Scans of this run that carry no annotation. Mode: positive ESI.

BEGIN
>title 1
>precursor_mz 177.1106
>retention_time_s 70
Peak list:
#1 95.082/21
#2 97.063/74
#3 98.069/15
#4 99.080/15
#5 107.084/18
#6 113.076/19
#7 122.037/18
#8 123.087/19
#9 127.933/17
#10 132.004/15
#11 137.053/17
#12 138.037/16
#13 141.092/100
#14 142.090/16
#15 143.113/27
#16 149.101/15
#17 159.098/53
#18 167.056/21
END

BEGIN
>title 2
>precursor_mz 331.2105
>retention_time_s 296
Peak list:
#1 97.099/12
#2 107.087/5
#3 109.104/7
#4 125.095/31
#5 143.106/36
#6 153.089/12
#7 171.100/81
#8 172.103/13
#9 189.110/100
#10 190.115/11
#11 203.130/5
#12 277.214/6
#13 278.221/6
#14 295.220/7
#15 313.200/63
#16 314.204/9
#17 315.223/8
#18 331.207/8
END

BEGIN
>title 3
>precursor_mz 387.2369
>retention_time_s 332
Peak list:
#1 91.051/42
#2 97.104/37
#3 107.091/41
#4 171.099/42
#5 189.113/69
#6 190.123/35
#7 201.146/54
#8 243.121/46
#9 314.716/36
#10 322.712/37
#11 345.265/53
#12 367.260/35
#13 369.227/100
#14 370.232/46
#15 371.215/36
#16 371.268/35
#17 385.297/56
#18 387.241/73
END

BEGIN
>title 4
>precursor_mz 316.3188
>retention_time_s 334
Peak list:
#1 88.072/14
#2 95.084/11
#3 106.084/14
#4 113.095/6
#5 125.097/6
#6 141.087/8
#7 155.103/17
#8 175.092/6
#9 175.150/6
#10 205.131/6
#11 263.227/14
#12 266.190/6
#13 279.225/9
#14 297.169/6
#15 297.229/11
#16 299.256/11
#17 299.326/6
#18 316.317/100
END

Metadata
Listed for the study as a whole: Homo sapiens, environmental samples
Instrument: maXis
Preparation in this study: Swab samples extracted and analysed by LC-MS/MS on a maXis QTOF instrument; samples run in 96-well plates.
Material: house wall surface
Dataset: Amazon skin and environmental samples
